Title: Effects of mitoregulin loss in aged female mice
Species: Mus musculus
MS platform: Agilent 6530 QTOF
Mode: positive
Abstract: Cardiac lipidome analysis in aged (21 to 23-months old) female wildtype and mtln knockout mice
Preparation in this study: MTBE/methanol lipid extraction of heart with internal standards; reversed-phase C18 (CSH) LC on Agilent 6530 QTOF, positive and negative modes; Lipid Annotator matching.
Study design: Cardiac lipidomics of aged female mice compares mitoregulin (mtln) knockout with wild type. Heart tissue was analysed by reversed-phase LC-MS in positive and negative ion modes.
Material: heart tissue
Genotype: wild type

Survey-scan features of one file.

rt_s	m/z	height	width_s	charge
710	995.711	4.9e3	8	1
710	239.224	4.4e3	11	1
710	227.206	2.1e3	13	-
710	1045.727	1.2e4	4	1
710	1061.699	7.1e3	4	1
711	1539.001	5.8e3	10	1
712	1488.988	1.2e4	8	1
712	1464.988	6.2e3	10	1
712	1124.862	2.7e3	6	1
712	1471.959	2.5e3	9	1
712	1068.798	2.3e3	5	1
713	990.754	1.5e4	8	1
713	1110.848	5.3e3	6	1
713	1563.970	3.3e3	9	-
713	1060.832	2.6e3	6	1
713	502.321	1.9e3	63	-
713	1016.770	7.9e3	7	1
713	788.662	3.1e3	8	-
713	758.570	2.0e3	11	-
713	984.809	1.9e3	8	1
714	914.726	6.3e3	7	1
715	864.710	8.3e3	8	1
715	1541.953	6.5e3	6	1
715	934.788	2.6e3	11	1
715	330.335	2.3e3	58	-
715	816.689	2.2e3	11	-
715	786.603	2.2e3	14	-
715	888.729	2.0e3	6	-
715	806.570	1.3e4	10	1
715	810.600	5.1e3	10	-
715	548.503	4.7e3	75	1
715	1503.988	4.1e3	6	1
715	782.570	3.3e3	11	1
715	722.648	3.3e3	11	1
715	760.586	2.9e3	11	1
715	1535.936	2.2e3	6	1
716	940.740	8.8e3	11	-
716	792.561	4.3e3	16	1
716	391.285	3.6e3	66	1
716	808.588	3.5e3	22	1
716	1010.817	2.2e3	11	-
716	838.690	2.0e3	22	1
717	892.723	8.6e3	8	1
718	833.623	2.0e3	3	-
719	754.650	8.1e3	6	1
719	709.659	8.0e3	6	1
719	760.765	2.6e3	7	1
719	732.733	1.8e3	6	1
719	933.796	1.8e3	8	-
722	1547.986	4.9e3	9	1
722	1545.976	2.8e3	10	1
722	1541.020	2.4e4	8	1
722	971.711	1.8e4	7	1
722	1036.832	9.8e3	6	1
722	987.684	8.0e3	6	1
722	1050.846	5.3e3	6	1
722	845.667	2.2e3	12	1
722	998.740	2.1e3	6	-
723	1565.019	2.3e4	9	1
723	1523.989	4.3e3	9	1
723	1569.977	2.8e3	9	1
723	1032.820	1.8e3	9	1
725	1086.847	4.7e3	7	1
725	1112.868	4.2e3	8	1
725	1414.971	3.3e3	9	1
725	1126.877	2.5e3	6	1
725	1070.815	1.9e3	7	1
725	1021.727	1.3e4	6	1
725	1037.699	5.6e3	6	1
725	1100.862	3.0e3	6	1
726	1491.004	2.0e4	16	1
726	1047.742	1.1e4	6	1
726	1063.715	4.3e3	6	1
726	1112.861	4.1e3	8	1
726	1591.029	2.1e3	11	1
727	867.606	3.1e3	6	1
727	895.691	2.9e3	9	-
727	937.669	2.4e3	7	1
727	887.689	2.5e4	5	1
727	1440.989	2.2e4	8	1
727	903.663	1.9e4	6	1
727	921.698	6.9e3	6	1
727	945.699	5.6e3	3	1
727	1423.962	3.9e3	8	1
727	871.684	2.7e3	9	1
727	869.671	2.1e3	4	-
727	1445.946	2.0e3	9	1
728	916.740	2.8e4	9	1
728	940.740	2.2e4	6	1
728	986.817	4.7e3	10	1
728	1010.816	3.2e3	8	1
728	1001.836	1.9e3	9	-
729	864.711	6.3e3	9	1
729	910.769	4.6e3	9	1
730	890.726	1.0e4	18	1
730	738.663	2.4e3	11	1
730	1000.830	2.7e3	11	-
730	960.803	2.2e3	23	1
731	764.672	8.8e3	8	1
731	1024.829	2.2e3	11	1
732	1455.985	4.3e3	7	1
732	834.743	2.7e3	10	-
732	1487.939	2.2e3	6	1
732	1015.830	2.2e3	11	-
732	878.727	1.9e3	9	1
732	1012.833	2.4e4	7	1
732	1026.848	1.1e4	9	1
732	1494.956	6.4e3	6	1
732	599.504	3.4e3	7	1
732	811.608	2.5e3	18	-
733	947.711	1.2e4	10	1
733	808.643	4.4e3	6	1
734	790.692	1.4e4	11	1
734	963.686	4.7e3	10	1
734	781.649	4.2e3	6	-
734	860.766	3.5e3	13	1
735	988.796	3.2e3	4	-
735	1002.811	2.9e3	8	1
735	901.687	2.3e3	6	1
735	358.365	1.9e3	11	-
735	980.771	4.5e3	6	1
735	1068.803	2.5e3	7	1
736	1076.864	2.6e4	7	1
736	1074.847	4.6e3	8	1
736	194.117	3.1e3	112	-
737	1013.700	2.1e4	6	1
737	1021.802	9.9e3	10	-
737	1048.829	5.0e3	9	1
737	1034.813	2.2e3	10	1
737	782.573	2.0e3	9	-
738	904.740	2.0e3	14	1
739	1042.786	1.1e4	6	1
740	1044.802	2.4e4	6	1
740	866.724	1.7e4	26	1
740	1475.991	1.0e4	8	1
740	1498.979	5.3e3	8	-
740	1114.872	3.0e3	7	1
740	1506.000	2.4e3	6	1
740	1521.981	2.5e4	6	1
740	1088.863	6.0e3	8	1
740	808.584	2.8e3	7	1
740	950.810	2.4e3	4	-
740	756.673	2.3e3	13	-
741	890.741	6.5e3	8	1
741	1089.865	5.5e3	9	1
741	900.799	3.6e3	10	1
741	358.367	2.0e3	139	-
742	916.741	2.4e4	7	1
742	886.784	6.6e3	9	1
742	986.821	4.1e3	6	-
742	1102.878	3.4e3	9	1
742	976.834	3.2e3	20	-
742	1455.004	2.4e3	8	-
742	837.631	1.9e3	14	-
743	1543.036	1.9e4	9	1
743	930.757	2.9e3	16	1
743	922.731	2.3e3	4	-
744	1023.745	7.5e3	7	1
744	821.663	4.2e3	11	1
744	1039.717	3.2e3	9	1
744	1547.988	2.2e3	11	1
745	840.709	1.0e4	8	1
745	1567.023	2.2e3	8	1
745	910.771	3.6e3	9	-
745	863.656	3.3e3	7	1
745	887.659	2.2e3	5	1
746	847.679	8.3e3	9	1
746	950.744	7.2e3	4	-
746	331.160	5.8e3	14	-
746	966.718	3.4e3	6	-
746	954.764	2.8e3	11	1
747	939.685	1.3e4	6	1
747	303.129	1.1e4	14	1
747	317.144	1.3e4	14	1
747	871.688	3.9e3	6	1
748	912.798	8.4e3	16	1
748	955.766	1.9e3	8	-
749	926.812	5.8e3	15	1
749	989.702	1.9e4	7	1
749	1015.716	1.8e4	6	1
749	1050.842	4.7e3	4	1
749	1416.989	3.4e3	9	1
749	980.779	2.9e3	4	1
750	1038.850	2.5e4	9	1
750	1064.865	2.4e4	8	1
750	1052.864	1.8e4	8	1
750	1078.880	1.6e4	6	1
750	134.117	1.2e4	318	-
751	1024.825	4.3e3	9	1
751	886.681	3.2e3	4	1
751	886.770	2.2e3	4	-
752	889.670	5.4e3	7	1
752	906.184	2.0e3	6	1
752	897.702	1.5e4	4	1
752	873.696	1.4e4	6	1
752	952.831	1.1e4	8	1
752	947.726	1.0e4	3	1
752	765.096	5.8e3	6	1
752	1049.764	3.5e3	6	-
752	330.335	2.5e3	62	-
